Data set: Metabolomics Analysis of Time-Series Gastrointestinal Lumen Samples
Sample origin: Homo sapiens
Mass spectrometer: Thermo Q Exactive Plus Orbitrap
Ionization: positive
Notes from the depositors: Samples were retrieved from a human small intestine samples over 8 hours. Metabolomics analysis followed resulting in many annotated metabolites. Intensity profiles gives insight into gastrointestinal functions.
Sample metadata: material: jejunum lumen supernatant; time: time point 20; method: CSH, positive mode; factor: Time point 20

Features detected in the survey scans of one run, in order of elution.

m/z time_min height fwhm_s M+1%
155.1549 12.50 1.9e5 7 -
164.1368 12.50 1.3e5 2 -
284.2962 12.50 1.2e5 1 -
130.1332 12.50 1.2e5 7 -
291.2443 12.51 2.5e5 39 -
391.2561 12.51 1.6e5 10 -
183.1945 12.51 1.3e5 2 -
666.8377 12.51 1.2e5 5 -
161.0269 12.51 1.1e5 3 -
410.8577 12.52 3.3e5 42 -
546.8333 12.52 2.5e5 21 -
600.8474 12.52 1.3e5 10 -
487.3943 12.52 1.2e5 4 -
549.4733 12.52 1.1e5 4 -
153.1392 12.53 5.3e5 36 -
304.2624 12.53 2.1e5 10 -
123.0993 12.53 1.8e5 38 -
386.3839 12.53 1.7e5 4 -
352.2475 12.53 1.4e5 5 -
472.4380 12.53 1.3e5 3 -
130.1875 12.53 1.3e5 3 -
123.1019 12.53 1.0e5 47 -
214.1440 12.53 4.3e5 4 -
399.3600 12.53 1.9e5 8 -
156.1390 12.53 1.3e5 8 -
802.8139 12.53 1.3e5 5 -
381.2997 12.53 1.1e5 14 -
212.0753 12.54 5.2e5 58 -
214.0667 12.54 2.5e5 5 -
243.9427 12.54 1.9e5 12 -
588.8214 12.54 1.8e5 2 -
230.1022 12.54 1.2e5 8 -
144.1752 12.55 3.7e5 42 -
480.8427 12.55 2.0e5 8 -
342.1932 12.55 1.9e5 4 -
238.0686 12.55 1.3e5 14 -
538.8012 12.55 1.1e5 11 -
682.8088 12.55 2.1e5 10 -
159.0273 12.55 1.7e5 19 -
130.1537 12.55 1.5e5 5 -
138.1283 12.56 1.7e5 15 -
216.0817 12.56 1.7e5 2 -
152.1440 12.56 1.7e5 3 -
532.8599 12.56 1.2e5 4 -
666.8380 12.56 1.2e5 8 -
197.1681 12.56 1.1e5 12 -
142.0043 12.57 4.5e5 9 -
237.0765 12.57 2.4e5 23 -
354.8961 12.57 2.3e5 17 -
372.0480 12.57 1.6e5 5 -
217.0987 12.57 1.2e5 7 -
284.9114 12.58 2.0e5 15 -
413.3755 12.58 1.7e5 4 -
422.8836 12.58 3.2e5 23 -
412.8550 12.58 2.3e5 25 -
140.9974 12.58 1.1e5 5 -
199.1818 12.58 8.7e4 5 -
598.8505 12.59 3.5e5 17 -
750.7964 12.59 1.7e5 10 -
256.0474 12.59 1.6e5 10 -
170.0278 12.59 1.3e5 6 -
144.1389 12.59 1.2e5 3 -
256.2644 12.60 1.3e5 3 -
160.0319 12.60 1.3e5 4 -
198.1775 12.61 2.8e5 14 -
490.8716 12.61 2.2e5 15 -
558.8597 12.61 1.4e5 5 -
419.3172 12.61 1.3e5 4 -
197.1681 12.61 9.8e4 5 -
534.4539 12.62 4.4e5 48 -
214.9578 12.62 1.9e5 2 -
450.3430 12.62 1.7e5 7 -
803.5465 12.62 1.5e5 2 -
321.2609 12.62 1.5e5 3 -
141.1392 12.62 1.5e5 4 -
209.0815 12.62 1.5e5 8 -
469.3308 12.62 1.2e5 3 -
590.8185 12.62 1.0e5 6 -
195.1866 12.62 3.4e5 37 -
225.1969 12.62 3.2e5 16 -
201.0590 12.62 1.5e5 2 -
177.0222 12.62 1.2e5 3 -
334.2365 12.63 1.7e5 3 -
329.1058 12.63 1.3e5 7 -
140.9980 12.65 1.3e5 8 -
140.1269 12.65 1.3e5 7 -
213.1919 12.65 2.2e5 4 -
614.8209 12.65 1.4e5 4 -
187.1271 12.65 1.2e5 3 -
258.1284 12.65 9.1e4 11 -
211.1944 12.66 5.6e5 38 -
142.1597 12.66 1.5e5 3 -
132.1388 12.66 1.4e5 5 -
158.0199 12.66 1.4e5 3 -
734.8255 12.66 1.2e5 8 -
692.8376 12.67 4.4e5 12 -
227.2074 12.67 3.7e5 35 -
694.8350 12.67 1.5e5 4 -
818.7857 12.67 1.4e5 2 -
802.8143 12.67 1.3e5 2 -
556.8623 12.68 5.0e5 16 -
449.3391 12.68 4.7e5 18 -
624.8500 12.68 3.7e5 6 -
144.1752 12.68 3.5e5 5 -
760.8256 12.68 3.2e5 6 16
167.1549 12.68 2.5e5 14 -
938.7877 12.68 1.5e5 2 -
223.2176 12.68 1.5e5 3 -
558.8596 12.68 1.5e5 3 -
854.8269 12.68 1.4e5 4 -
870.8011 12.68 1.3e5 3 -
626.8471 12.68 1.2e5 6 -
744.8540 12.68 5.1e5 2 -
676.8667 12.68 4.3e5 3 -
880.8298 12.68 3.3e5 4 -
828.8134 12.68 2.7e5 3 -
896.8015 12.68 2.3e5 2 -
731.8463 12.68 1.6e5 2 -
1032.7777 12.68 1.4e5 1 -
650.8567 12.68 1.1e5 2 -
178.1345 12.69 5.6e5 3 -
791.8482 12.69 3.3e5 2 -
825.8422 12.69 3.0e5 2 -
689.8669 12.69 2.9e5 2 -
318.2418 12.69 2.5e5 18 -
703.3681 12.69 2.3e5 2 -
194.1295 12.69 2.2e5 2 -
948.8179 12.69 2.2e5 2 -
1016.8052 12.69 2.2e5 2 -
178.1234 12.69 2.0e5 4 -
655.8719 12.69 1.9e5 2 -
799.8358 12.69 1.8e5 1 -
812.8409 12.69 1.7e5 2 -
723.8611 12.69 1.7e5 2 -
247.1671 12.69 1.6e5 2 -
710.8570 12.69 1.1e5 2 -
173.0792 12.70 4.5e5 7 -
218.1523 12.70 2.0e5 7 -
220.1682 12.70 2.0e5 4 -
214.0680 12.70 1.6e5 3 -
242.9267 12.70 1.2e5 3 -
621.8786 12.70 1.2e5 2 -
156.0427 12.70 1.1e5 5 -
187.0583 12.71 5.4e5 3 -
258.0987 12.71 4.6e5 4 -
692.9208 12.71 3.8e5 2 -
624.9335 12.71 3.7e5 2 -
760.9083 12.71 2.9e5 1 -
138.1283 12.71 2.7e5 5 -
876.8186 12.71 1.6e5 3 -
215.1058 12.71 1.3e5 2 -
420.9699 12.71 5.7e5 2 -
556.9459 12.71 5.2e5 2 -
672.8554 12.71 3.1e5 3 -
740.8435 12.71 2.5e5 3 -
604.8680 12.71 2.1e5 3 -
160.1815 12.71 1.9e5 2 -
352.9822 12.71 1.8e5 2 -
264.9296 12.72 4.5e5 2 -
468.8926 12.72 3.6e5 3 -
400.9049 12.72 3.6e5 3 -
536.8807 12.72 2.9e5 3 -
332.9174 12.72 2.8e5 3 -
172.2068 12.73 4.5e5 2 -
808.8320 12.73 2.0e5 3 -
274.2755 12.73 1.8e5 3 -
214.0646 12.73 1.4e5 6 -
197.1681 12.73 8.7e4 6 -
258.1509 12.74 2.1e5 9 -
157.0842 12.74 1.2e5 6 -
684.8596 12.74 1.1e5 3 -
354.8960 12.74 8.7e4 4 -
676.8672 12.74 4.2e5 4 -
854.8312 12.74 2.9e5 3 -
786.8430 12.74 1.9e5 3 -
692.8390 12.74 1.5e5 4 -
198.1965 12.74 1.4e5 11 -
896.8153 12.74 1.3e5 2 -
734.8288 12.74 9.3e4 2 -
196.1216 12.74 8.8e4 6 -
420.8868 12.75 2.6e5 9 -
186.2225 12.75 2.3e5 3 -
556.8631 12.75 1.9e5 4 -
236.1687 12.75 1.4e5 4 -
598.8506 12.75 1.4e5 8 -
776.8127 12.75 1.0e5 3 -
780.8264 12.75 9.8e4 3 -
231.1308 12.75 9.1e4 9 -
718.8535 12.76 1.9e5 4 -
712.8382 12.76 1.0e5 9 -
640.8351 12.76 9.1e4 2 -
252.0469 12.77 3.6e5 12 -
214.1135 12.77 2.4e5 8 -
644.8507 12.77 1.3e5 5 -
218.9208 12.77 9.3e4 5 -
196.1810 12.77 1.8e5 16 -
198.1964 12.77 1.5e5 5 -
215.1058 12.77 1.2e5 3 -
806.8249 12.77 1.1e5 3 -
160.0316 12.77 8.9e4 6 -
